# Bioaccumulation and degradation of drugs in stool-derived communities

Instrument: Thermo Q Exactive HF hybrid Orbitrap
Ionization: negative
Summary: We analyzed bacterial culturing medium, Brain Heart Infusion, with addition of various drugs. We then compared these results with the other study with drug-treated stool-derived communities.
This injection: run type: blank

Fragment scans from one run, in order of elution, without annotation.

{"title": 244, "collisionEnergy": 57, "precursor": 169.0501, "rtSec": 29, "peak_mz": [57.0336, 57.0738, 69.9365, 85.0289, 122.8931, 125.0600, 125.0964], "relInt": [10.1, 8.9, 8.1, 11.3, 13.7, 100.0, 23.8]}

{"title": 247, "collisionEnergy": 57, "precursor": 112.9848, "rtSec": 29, "peak_mz": [68.9948], "relInt": [100.0]}

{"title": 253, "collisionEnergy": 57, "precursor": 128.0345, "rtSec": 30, "peak_mz": [55.8520, 87.3194, 89.0973, 108.8773, 109.6342, 128.0346], "relInt": [6.7, 7.8, 7.9, 7.7, 9.0, 100.0]}

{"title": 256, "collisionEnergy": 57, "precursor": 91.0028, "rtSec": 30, "peak_mz": [62.5472, 77.8225, 85.4839], "relInt": [95.9, 77.6, 100.0]}

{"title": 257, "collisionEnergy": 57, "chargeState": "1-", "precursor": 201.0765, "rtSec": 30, "peak_mz": [51.0591, 54.9500, 57.0337, 59.0127, 92.8729, 99.0441, 113.0599, 129.0555, 139.1124, 201.0759], "relInt": [11.0, 10.0, 22.3, 25.4, 10.1, 24.9, 100.0, 11.9, 39.6, 30.2]}

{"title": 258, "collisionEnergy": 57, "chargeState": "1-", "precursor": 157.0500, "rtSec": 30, "peak_mz": [69.0637, 71.0488, 83.0129, 95.0497, 113.0603], "relInt": [26.8, 36.2, 100.0, 39.5, 69.0]}

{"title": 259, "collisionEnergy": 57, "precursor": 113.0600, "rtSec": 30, "peak_mz": [68.9948], "relInt": [100.0]}

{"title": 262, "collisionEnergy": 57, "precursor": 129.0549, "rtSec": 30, "peak_mz": [51.5301, 63.2679, 69.6958, 78.9607], "relInt": [99.1, 76.6, 83.0, 100.0]}

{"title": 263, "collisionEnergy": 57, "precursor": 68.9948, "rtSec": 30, "peak_mz": [68.9948, 69.0414], "relInt": [100.0, 3.5]}

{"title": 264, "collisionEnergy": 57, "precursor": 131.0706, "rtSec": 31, "peak_mz": [70.5157, 85.0648, 85.6624, 116.9322, 124.5972, 131.0706], "relInt": [25.0, 100.0, 27.7, 26.2, 29.2, 83.4]}

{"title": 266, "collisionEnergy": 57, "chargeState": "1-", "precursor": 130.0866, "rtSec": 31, "peak_mz": [50.5342, 51.6037, 68.1689, 72.8745, 120.5534, 130.0866], "relInt": [5.7, 5.5, 5.5, 5.4, 5.8, 100.0]}

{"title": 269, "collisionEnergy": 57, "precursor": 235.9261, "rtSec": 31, "peak_mz": [87.9242, 103.9199, 157.5745, 161.8952], "relInt": [64.4, 100.0, 64.4, 72.2]}

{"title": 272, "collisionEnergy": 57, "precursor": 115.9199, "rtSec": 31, "peak_mz": [60.0476, 99.9248, 115.9198], "relInt": [9.4, 62.7, 100.0]}

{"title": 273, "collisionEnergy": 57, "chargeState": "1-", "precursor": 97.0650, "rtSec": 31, "peak_mz": [78.9581, 79.0543, 81.0338, 97.0650], "relInt": [12.0, 11.4, 18.0, 100.0]}

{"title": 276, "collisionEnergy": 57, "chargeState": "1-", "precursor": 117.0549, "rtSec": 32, "peak_mz": [59.0129, 73.0284, 99.9249, 109.9302, 117.0551], "relInt": [100.0, 15.3, 99.2, 6.7, 29.0]}

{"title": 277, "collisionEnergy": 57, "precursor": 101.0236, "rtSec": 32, "peak_mz": [57.0336, 101.0235], "relInt": [100.0, 12.8]}

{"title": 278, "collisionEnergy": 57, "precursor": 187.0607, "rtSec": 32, "peak_mz": [73.0287, 87.0077, 97.0648, 99.9246, 109.0648, 115.9188, 123.0806, 125.0602, 125.0963, 143.0706, 143.1068, 166.9919, 169.0865, 187.0586], "relInt": [7.8, 16.3, 19.2, 7.9, 8.3, 6.8, 7.3, 6.7, 100.0, 31.9, 19.8, 9.3, 5.7, 6.5]}

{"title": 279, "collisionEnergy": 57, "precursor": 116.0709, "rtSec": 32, "peak_mz": [84.0117, 95.9401, 99.9248, 116.0706], "relInt": [13.8, 13.4, 100.0, 63.3]}

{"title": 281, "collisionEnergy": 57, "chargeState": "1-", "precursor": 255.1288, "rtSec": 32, "peak_mz": [57.9748, 66.0089, 70.0617, 143.0029, 143.0714, 153.1921, 255.1288], "relInt": [18.0, 55.4, 8.6, 39.6, 10.8, 9.9, 100.0]}

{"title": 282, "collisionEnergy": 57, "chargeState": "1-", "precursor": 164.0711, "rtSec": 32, "peak_mz": [53.7391, 56.2473, 72.0081, 104.5094, 147.0443, 164.0704], "relInt": [11.4, 14.7, 31.1, 14.6, 100.0, 67.7]}

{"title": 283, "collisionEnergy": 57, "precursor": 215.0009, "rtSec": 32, "peak_mz": [57.0337, 73.0286, 87.0081, 103.9190, 111.0807, 125.0962, 129.1468, 153.0913, 168.8684, 171.0109, 171.1021], "relInt": [36.4, 8.2, 11.0, 12.2, 12.6, 49.4, 6.3, 24.3, 7.3, 67.2, 100.0]}

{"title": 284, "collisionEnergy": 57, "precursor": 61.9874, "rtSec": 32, "peak_mz": [52.5036, 58.7954, 61.9874], "relInt": [2.0, 2.1, 100.0]}

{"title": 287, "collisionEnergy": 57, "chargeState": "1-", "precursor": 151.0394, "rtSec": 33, "peak_mz": [90.0579, 107.0494, 134.1258, 151.0397], "relInt": [33.7, 100.0, 36.5, 37.4]}

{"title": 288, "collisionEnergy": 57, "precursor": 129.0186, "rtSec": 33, "peak_mz": [54.6100, 62.4894, 67.2192, 84.3190, 85.0287, 90.7534, 117.2518], "relInt": [10.1, 11.7, 10.0, 11.5, 100.0, 12.3, 11.0]}

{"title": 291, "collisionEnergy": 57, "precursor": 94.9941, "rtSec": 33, "peak_mz": [62.9845, 71.8154, 74.2075, 94.9939], "relInt": [22.4, 20.8, 25.2, 100.0]}

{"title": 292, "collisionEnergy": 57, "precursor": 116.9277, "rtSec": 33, "peak_mz": [59.0127, 73.0284, 99.9249, 116.9277], "relInt": [26.9, 10.8, 82.0, 100.0]}

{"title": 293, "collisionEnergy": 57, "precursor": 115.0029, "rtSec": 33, "peak_mz": [59.3140, 65.2443, 68.1558, 68.1625, 68.9948, 71.0130, 79.6637], "relInt": [13.1, 14.6, 13.6, 15.5, 17.8, 100.0, 14.1]}

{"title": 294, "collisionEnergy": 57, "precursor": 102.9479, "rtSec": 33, "peak_mz": [56.7233, 63.1412], "relInt": [92.3, 100.0]}

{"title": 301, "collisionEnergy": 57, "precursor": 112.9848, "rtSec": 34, "peak_mz": [68.9949, 112.9846], "relInt": [100.0, 4.6]}

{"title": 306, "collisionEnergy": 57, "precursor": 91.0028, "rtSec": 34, "peak_mz": [64.5494, 80.6406], "relInt": [100.0, 84.2]}

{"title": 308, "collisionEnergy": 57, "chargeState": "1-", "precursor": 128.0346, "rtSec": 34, "peak_mz": [63.2852, 75.7110, 84.0446, 86.0593, 93.1742, 128.0346], "relInt": [6.6, 7.4, 7.0, 7.3, 9.0, 100.0]}

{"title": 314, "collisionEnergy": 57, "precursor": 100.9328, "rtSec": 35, "peak_mz": [54.8304, 56.7681, 73.0541, 84.4374], "relInt": [88.9, 96.0, 92.0, 100.0]}

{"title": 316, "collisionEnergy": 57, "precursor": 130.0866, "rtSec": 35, "peak_mz": [58.7757, 63.9190, 74.7117, 117.5512, 130.0865], "relInt": [5.7, 5.4, 6.1, 7.1, 100.0]}

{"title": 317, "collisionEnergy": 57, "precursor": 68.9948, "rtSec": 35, "peak_mz": [50.5526, 65.6851, 68.9948], "relInt": [5.8, 5.3, 100.0]}

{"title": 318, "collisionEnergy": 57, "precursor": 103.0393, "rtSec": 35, "peak_mz": [60.5828, 62.5074, 73.0285, 87.9241, 103.0389], "relInt": [8.0, 7.9, 100.0, 11.3, 14.9]}

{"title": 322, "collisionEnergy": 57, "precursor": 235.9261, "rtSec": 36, "peak_mz": [57.8944, 73.8545, 84.3099, 98.8270, 103.9191, 179.4721], "relInt": [52.0, 56.7, 58.8, 65.7, 100.0, 69.9]}

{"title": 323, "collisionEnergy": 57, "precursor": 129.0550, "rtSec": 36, "peak_mz": [54.7383, 55.1642, 55.2671, 57.0543, 59.0622, 80.3571, 85.0286, 98.6003, 104.1884, 111.8382], "relInt": [31.3, 31.3, 27.4, 29.6, 29.0, 32.4, 100.0, 27.8, 28.0, 28.6]}

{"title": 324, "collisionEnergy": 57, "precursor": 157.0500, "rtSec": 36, "peak_mz": [59.0128, 104.9438, 113.0597, 136.0619, 139.8914, 157.0495], "relInt": [83.8, 33.9, 100.0, 37.5, 31.6, 92.2]}

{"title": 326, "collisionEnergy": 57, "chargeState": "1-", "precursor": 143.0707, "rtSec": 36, "peak_mz": [82.9088, 87.0081, 125.0603, 143.0703], "relInt": [17.5, 100.0, 21.5, 23.0]}

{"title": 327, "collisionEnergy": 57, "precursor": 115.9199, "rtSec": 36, "peak_mz": [99.9248, 113.9595, 115.9201], "relInt": [49.0, 12.4, 100.0]}

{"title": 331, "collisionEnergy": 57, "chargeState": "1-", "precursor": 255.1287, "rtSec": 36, "peak_mz": [57.9747, 66.0089, 99.9968, 111.0304, 143.0028, 145.1050, 255.1285], "relInt": [16.9, 57.3, 7.6, 5.5, 37.2, 3.7, 100.0]}

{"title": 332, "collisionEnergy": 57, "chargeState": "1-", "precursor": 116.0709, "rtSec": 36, "peak_mz": [56.0792, 99.9250, 116.0709], "relInt": [14.5, 100.0, 93.5]}

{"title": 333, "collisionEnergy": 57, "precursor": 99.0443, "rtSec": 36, "peak_mz": [67.9800, 73.9716], "relInt": [100.0, 85.6]}

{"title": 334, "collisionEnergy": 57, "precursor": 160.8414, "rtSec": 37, "peak_mz": [85.0530, 104.9473, 105.1337, 116.9268, 160.8414], "relInt": [9.2, 12.0, 9.7, 12.6, 100.0]}

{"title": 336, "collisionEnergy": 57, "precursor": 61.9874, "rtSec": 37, "peak_mz": [53.8243, 61.9875], "relInt": [1.2, 100.0]}

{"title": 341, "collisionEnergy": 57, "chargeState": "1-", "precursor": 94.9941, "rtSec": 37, "peak_mz": [50.8390, 62.6984, 64.7233, 67.0296, 94.9943], "relInt": [23.9, 16.4, 18.6, 19.4, 100.0]}

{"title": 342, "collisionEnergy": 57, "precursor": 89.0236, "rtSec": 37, "peak_mz": [64.5231], "relInt": [100.0]}

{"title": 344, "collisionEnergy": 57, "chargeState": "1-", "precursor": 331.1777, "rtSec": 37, "peak_mz": [50.0769, 245.1662, 258.8244, 304.9456, 331.1782], "relInt": [27.8, 100.0, 33.5, 33.6, 99.7]}

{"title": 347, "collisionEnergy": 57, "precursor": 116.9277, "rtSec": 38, "peak_mz": [73.0288, 73.9089, 99.9249, 116.9277], "relInt": [7.0, 3.8, 75.0, 100.0]}

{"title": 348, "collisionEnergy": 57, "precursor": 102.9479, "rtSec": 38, "peak_mz": [53.6735, 64.7966], "relInt": [100.0, 96.1]}

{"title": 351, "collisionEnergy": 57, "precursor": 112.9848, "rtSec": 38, "peak_mz": [68.9949, 112.9849], "relInt": [100.0, 4.0]}

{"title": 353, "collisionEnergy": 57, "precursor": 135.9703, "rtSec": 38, "peak_mz": [105.6889, 135.9702], "relInt": [19.6, 100.0]}

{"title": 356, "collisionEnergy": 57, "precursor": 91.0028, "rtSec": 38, "peak_mz": [62.6825], "relInt": [100.0]}

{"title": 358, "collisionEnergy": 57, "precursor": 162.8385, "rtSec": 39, "peak_mz": [92.9949, 113.8930, 162.8384], "relInt": [20.8, 11.9, 100.0]}

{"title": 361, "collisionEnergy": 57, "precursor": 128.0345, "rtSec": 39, "peak_mz": [52.9405, 70.9124, 75.5343, 120.2839, 128.0347], "relInt": [11.5, 8.2, 9.7, 8.4, 100.0]}

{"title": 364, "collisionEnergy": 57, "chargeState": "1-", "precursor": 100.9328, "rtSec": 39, "peak_mz": [61.0286, 63.8752, 70.3092], "relInt": [89.4, 79.8, 100.0]}

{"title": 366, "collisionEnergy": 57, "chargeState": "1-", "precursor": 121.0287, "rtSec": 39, "peak_mz": [51.3491, 88.6779, 89.9405, 121.0289], "relInt": [13.1, 12.5, 14.4, 100.0]}

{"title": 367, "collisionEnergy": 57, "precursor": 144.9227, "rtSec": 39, "peak_mz": [80.9945, 83.0491, 101.0600, 115.9198], "relInt": [12.3, 45.8, 100.0, 16.1]}

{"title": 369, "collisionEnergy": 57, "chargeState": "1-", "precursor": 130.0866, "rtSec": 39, "peak_mz": [51.4765, 59.0398, 130.0866], "relInt": [5.2, 6.0, 100.0]}

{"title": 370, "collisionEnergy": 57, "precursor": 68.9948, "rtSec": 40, "peak_mz": [62.7409, 68.9948], "relInt": [5.8, 100.0]}

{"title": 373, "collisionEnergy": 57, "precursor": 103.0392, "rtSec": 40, "peak_mz": [50.5251, 53.9623, 57.0337, 63.6282, 103.0394], "relInt": [22.3, 19.5, 72.8, 17.2, 100.0]}

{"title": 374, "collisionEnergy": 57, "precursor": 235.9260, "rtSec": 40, "peak_mz": [63.1334, 74.0907, 93.6692, 102.9478, 112.7753, 157.3068], "relInt": [71.5, 68.7, 80.5, 100.0, 83.3, 81.2]}

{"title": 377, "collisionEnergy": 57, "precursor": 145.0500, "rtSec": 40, "peak_mz": [80.9951, 81.0935, 83.0493, 85.9894, 93.8738, 100.9522, 101.0600, 115.9200, 145.0499], "relInt": [11.0, 6.7, 26.2, 8.2, 6.7, 7.1, 100.0, 22.7, 34.6]}

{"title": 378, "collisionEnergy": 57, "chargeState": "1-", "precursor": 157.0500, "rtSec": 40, "peak_mz": [113.0599, 129.0543, 136.9832, 157.0502], "relInt": [100.0, 8.8, 7.7, 52.1]}

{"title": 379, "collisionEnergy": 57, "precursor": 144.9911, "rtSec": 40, "peak_mz": [83.0493, 101.0600, 115.9197], "relInt": [14.3, 100.0, 24.1]}

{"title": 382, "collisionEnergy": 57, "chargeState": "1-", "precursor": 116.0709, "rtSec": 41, "peak_mz": [99.9249, 108.0113, 116.0708], "relInt": [100.0, 11.8, 55.1]}

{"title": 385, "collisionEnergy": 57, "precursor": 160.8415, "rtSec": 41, "peak_mz": [58.5204, 61.1970, 66.7969, 81.2197, 117.8831, 135.9454, 160.8414], "relInt": [15.4, 16.6, 17.5, 16.8, 17.2, 18.0, 100.0]}

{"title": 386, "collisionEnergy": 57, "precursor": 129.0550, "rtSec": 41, "peak_mz": [57.0508, 68.9948, 71.9720, 79.0147], "relInt": [79.9, 100.0, 77.8, 74.5]}

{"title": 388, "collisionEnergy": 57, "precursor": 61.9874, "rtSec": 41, "peak_mz": [61.9874], "relInt": [100.0]}

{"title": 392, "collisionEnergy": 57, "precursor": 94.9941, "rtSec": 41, "peak_mz": [56.6606, 58.2337, 58.6193, 61.5657, 63.2474, 76.9687, 88.9728, 94.9942], "relInt": [16.5, 18.5, 17.0, 16.6, 17.4, 28.2, 15.9, 100.0]}

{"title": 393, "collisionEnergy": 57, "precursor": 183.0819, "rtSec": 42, "peak_mz": [68.9949, 92.1042, 94.9161, 95.0442, 112.9850, 116.9950, 138.9070, 139.0921, 181.2187, 183.0822], "relInt": [31.7, 20.5, 64.4, 22.2, 45.7, 31.8, 24.2, 64.7, 25.1, 100.0]}

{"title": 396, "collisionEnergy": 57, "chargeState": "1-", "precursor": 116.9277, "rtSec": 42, "peak_mz": [60.8070, 73.0287, 73.6671, 81.5975, 99.9249, 116.9276], "relInt": [5.2, 6.4, 5.2, 4.4, 80.7, 100.0]}

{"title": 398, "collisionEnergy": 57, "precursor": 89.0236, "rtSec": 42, "peak_mz": [59.0128, 62.0163, 77.2457, 85.6913], "relInt": [100.0, 80.7, 79.1, 98.6]}

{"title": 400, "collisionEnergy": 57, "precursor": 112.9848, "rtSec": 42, "peak_mz": [68.9949], "relInt": [100.0]}

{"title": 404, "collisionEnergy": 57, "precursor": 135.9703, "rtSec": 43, "peak_mz": [72.1147, 92.4573, 107.6902, 135.9702], "relInt": [24.1, 21.0, 20.2, 100.0]}

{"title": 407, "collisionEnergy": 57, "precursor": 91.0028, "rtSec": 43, "peak_mz": [50.0240, 61.0494, 63.9821, 64.0033, 64.0278, 66.0424, 68.0987, 73.0039, 74.0518, 84.0257], "relInt": [88.4, 94.9, 91.6, 88.1, 95.6, 83.1, 100.0, 82.7, 80.7, 86.7]}

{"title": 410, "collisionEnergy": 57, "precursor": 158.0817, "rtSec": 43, "peak_mz": [66.9201, 89.5077, 90.8345, 102.6016, 116.1755, 147.4859, 158.0819], "relInt": [65.5, 66.3, 62.7, 77.1, 67.6, 77.1, 100.0]}

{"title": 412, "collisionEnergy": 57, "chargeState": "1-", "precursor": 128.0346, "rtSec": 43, "peak_mz": [51.5881, 60.1257, 72.4191, 78.6755, 93.6021, 128.0345], "relInt": [7.8, 7.5, 7.7, 8.1, 7.6, 100.0]}

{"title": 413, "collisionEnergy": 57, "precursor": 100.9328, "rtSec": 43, "peak_mz": [50.6478, 56.8782, 62.9385], "relInt": [100.0, 97.8, 97.4]}

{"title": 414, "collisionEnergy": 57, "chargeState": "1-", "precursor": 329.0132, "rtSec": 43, "peak_mz": [131.9283, 168.9895, 193.9842, 239.0168, 258.7711, 283.0070], "relInt": [35.2, 48.1, 50.5, 100.0, 39.3, 90.2]}

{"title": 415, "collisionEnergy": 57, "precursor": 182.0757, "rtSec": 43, "peak_mz": [114.6949, 138.0855, 163.2713, 182.0755], "relInt": [22.6, 94.0, 21.5, 100.0]}

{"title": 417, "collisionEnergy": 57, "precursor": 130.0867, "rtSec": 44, "peak_mz": [54.0564, 58.1388, 63.6171, 64.8422, 72.9013, 94.3692, 130.0867], "relInt": [7.2, 7.1, 6.6, 7.7, 7.4, 6.8, 100.0]}

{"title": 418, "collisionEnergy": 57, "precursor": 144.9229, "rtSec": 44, "peak_mz": [54.7691, 55.4007, 61.3648, 63.0180, 63.5880, 72.0941, 74.5352, 75.2748, 94.2845, 110.4387, 115.9199], "relInt": [35.3, 30.3, 35.8, 31.2, 33.3, 35.1, 36.5, 31.1, 32.0, 35.8, 100.0]}

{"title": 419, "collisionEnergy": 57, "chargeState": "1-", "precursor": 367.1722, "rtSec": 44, "peak_mz": [62.9792, 108.0326, 146.0294, 183.0819], "relInt": [80.4, 84.7, 100.0, 94.0]}

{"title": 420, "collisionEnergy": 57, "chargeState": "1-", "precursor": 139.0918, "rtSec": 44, "peak_mz": [107.4492, 139.0914], "relInt": [29.9, 100.0]}

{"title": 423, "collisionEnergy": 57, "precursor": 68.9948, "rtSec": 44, "peak_mz": [56.8879, 60.2189, 68.9948], "relInt": [4.1, 3.9, 100.0]}

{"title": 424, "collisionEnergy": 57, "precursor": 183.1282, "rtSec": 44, "peak_mz": [139.0918], "relInt": [100.0]}

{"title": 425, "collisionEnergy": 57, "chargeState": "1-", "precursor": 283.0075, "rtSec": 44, "peak_mz": [133.1362, 139.0922, 168.9896, 193.9850, 195.0254, 195.0788, 229.7869, 239.0172, 254.0781], "relInt": [8.1, 35.8, 14.3, 23.4, 9.0, 8.7, 8.8, 100.0, 7.7]}

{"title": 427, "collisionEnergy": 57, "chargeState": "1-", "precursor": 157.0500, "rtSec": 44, "peak_mz": [61.7533, 71.4100, 113.0601, 157.0502], "relInt": [17.1, 16.4, 100.0, 19.8]}

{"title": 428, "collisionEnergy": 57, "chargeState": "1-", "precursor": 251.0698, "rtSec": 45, "peak_mz": [76.8860, 139.0914, 183.0816, 223.8831], "relInt": [7.8, 15.4, 100.0, 9.2]}

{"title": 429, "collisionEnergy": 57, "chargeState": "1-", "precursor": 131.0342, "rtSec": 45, "peak_mz": [87.0443, 113.0235, 131.0343], "relInt": [100.0, 6.9, 23.3]}
